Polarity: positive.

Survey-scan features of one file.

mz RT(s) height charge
831.585 1028 1.7e1 -
528.545 1028 1.7e1 -
383.274 1028 1.6e1 -
611.627 1029 2.7e1 -
259.155 1029 1.7e1 -
136.024 1029 1.3e1 -
656.614 1029 3.7e1 -
633.608 1029 3.4e1 -
663.661 1029 3.4e1 -
534.506 1029 2.9e1 -
717.701 1029 2.7e1 -
521.479 1029 2.0e1 -
703.692 1029 2.0e1 -
530.844 1029 1.8e1 -
124.091 1029 1.2e1 -
526.535 1030 4.1e1 -
548.522 1030 4.0e1 -
700.682 1030 3.8e1 -
215.124 1030 3.7e1 -
393.301 1030 2.0e1 -
741.876 1030 1.7e1 -
607.592 1030 4.4e1 -
581.582 1030 3.5e1 -
572.515 1030 2.9e1 -
496.483 1030 2.8e1 -
694.715 1030 2.5e1 -
670.630 1030 2.4e1 -
533.485 1030 2.0e1 -
583.489 1030 1.8e1 -
440.955 1030 1.5e1 -
588.546 1031 4.9e1 -
616.579 1031 4.8e1 -
672.637 1031 4.3e1 -
649.647 1031 4.1e1 -
619.595 1031 3.5e1 -
629.567 1031 2.4e1 -
506.462 1031 2.2e1 -
693.707 1031 2.1e1 -
766.743 1031 1.4e1 -
571.502 1031 2.7e1 -
691.686 1031 2.6e1 -
643.593 1031 2.3e1 -
498.910 1031 2.1e1 -
941.738 1031 1.2e1 -
595.593 1032 4.6e1 -
638.661 1032 4.1e1 -
575.414 1032 3.3e1 1
661.651 1032 3.0e1 -
215.128 1032 3.0e1 -
583.598 1032 2.9e1 -
520.482 1032 2.6e1 -
525.514 1032 2.5e1 -
523.503 1032 1.9e1 -
666.833 1032 1.7e1 -
746.743 1032 1.4e1 -
612.635 1032 3.1e1 -
591.570 1032 3.1e1 -
560.519 1032 3.0e1 -
603.568 1032 2.5e1 -
684.654 1032 2.3e1 -
257.136 1032 2.2e1 -
657.618 1032 1.8e1 -
809.862 1032 1.8e1 -
513.524 1032 1.3e1 -
273.167 1033 5.1e1 -
563.531 1033 3.6e1 -
680.696 1033 3.4e1 -
368.392 1033 2.9e1 -
619.429 1033 2.5e1 -
718.718 1033 2.2e1 -
537.918 1033 1.9e1 -
514.542 1033 1.6e1 -
707.499 1033 1.5e1 -
841.799 1033 1.4e1 -
658.628 1034 4.7e1 -
635.633 1034 4.5e1 -
401.944 1034 3.7e1 -
637.653 1034 3.3e1 -
146.982 1034 3.1e1 -
734.761 1034 2.8e1 -
720.748 1034 2.3e1 -
186.151 1034 2.0e1 -
170.101 1034 1.5e1 -
147.932 1034 9.1e0 -
644.609 1034 4.8e1 -
469.926 1034 4.8e1 -
362.931 1034 4.7e1 -
536.514 1035 4.9e1 -
469.920 1035 4.2e1 -
638.668 1035 3.7e1 -
547.498 1035 3.0e1 -
605.574 1035 2.9e1 3
558.490 1035 2.1e1 -
365.889 1035 1.7e1 -
687.458 1035 4.2e1 -
570.595 1035 3.6e1 -
565.552 1035 3.4e1 -
566.895 1035 3.0e1 -
589.550 1035 2.7e1 -
217.105 1035 2.2e1 -
450.394 1035 2.0e1 -
635.625 1036 3.2e1 -
586.532 1036 2.9e1 -
695.496 1036 2.2e1 -
487.363 1036 5.1e1 -
524.518 1036 4.9e1 -
548.515 1036 4.5e1 -
355.281 1036 4.4e1 -
694.505 1036 4.2e1 -
531.386 1036 3.8e1 -
614.558 1036 3.5e1 -
549.513 1036 2.9e1 -
494.471 1036 2.2e1 -
112.089 1036 2.2e1 -
506.472 1036 1.9e1 -
712.694 1036 1.8e1 -
544.475 1036 1.6e1 -
124.084 1036 1.1e1 -
621.616 1037 4.1e1 -
651.660 1037 4.0e1 -
509.489 1037 1.7e1 -
655.595 1037 1.6e1 -
500.513 1037 1.5e1 -
731.721 1037 1.3e1 -
144.987 1037 4.3e1 -
512.527 1037 3.6e1 -
567.564 1037 3.3e1 -
102.129 1037 3.1e1 -
656.624 1037 2.6e1 -
716.713 1037 2.3e1 -
741.873 1037 2.2e1 -
667.691 1037 1.8e1 -
541.547 1037 1.7e1 -
466.440 1037 1.5e1 -
182.192 1038 3.3e1 -
634.873 1038 3.0e1 -
732.719 1038 2.4e1 -
569.856 1038 1.5e1 -
678.690 1038 4.6e1 -
692.709 1038 4.1e1 -
574.528 1038 3.9e1 -
553.550 1038 3.5e1 -
522.507 1038 3.4e1 -
559.501 1038 1.6e1 -
452.396 1038 1.6e1 -
487.358 1039 4.7e1 1
602.561 1039 4.5e1 -
355.288 1039 4.1e1 -
686.654 1039 3.6e1 -
600.547 1039 3.6e1 -
637.642 1039 3.4e1 -
702.866 1039 2.6e1 -
773.806 1039 2.3e1 -
400.315 1039 2.1e1 -
304.303 1039 1.3e1 -
304.977 1039 3.3e1 -
537.520 1039 3.0e1 -
714.698 1039 2.0e1 -
243.120 1039 1.2e1 -
644.610 1040 4.5e1 1
401.932 1040 3.3e1 -
457.312 1040 3.0e1 -
694.726 1040 1.5e1 -
690.688 1040 3.6e1 -
625.639 1040 3.6e1 -
704.701 1040 3.1e1 -
612.533 1040 2.1e1 -
471.330 1040 2.0e1 -
678.683 1041 4.1e1 -
215.125 1041 3.5e1 -
510.499 1041 3.3e1 -
514.527 1041 1.5e1 -
607.601 1041 4.6e1 -
581.585 1041 4.0e1 -
422.341 1041 3.9e1 -
605.584 1041 3.8e1 -
575.412 1041 2.5e1 -
478.439 1041 1.5e1 -
462.848 1041 1.2e1 -
628.578 1042 3.5e1 -
561.515 1042 2.2e1 -
657.603 1042 1.7e1 -
557.481 1042 1.6e1 -
532.384 1042 1.3e1 -
540.546 1042 5.0e1 -
676.662 1042 4.6e1 -
229.140 1042 4.4e1 -
680.698 1042 3.4e1 -
591.566 1042 3.4e1 -
619.604 1042 3.2e1 -
553.557 1042 2.8e1 -
698.650 1042 2.1e1 -
186.154 1042 1.6e1 -
667.592 1042 1.1e1 -
469.921 1043 3.7e1 -
677.682 1043 2.7e1 -
603.570 1043 2.7e1 -
619.460 1043 1.8e1 -
504.458 1043 1.3e1 -
688.674 1043 4.0e1 -
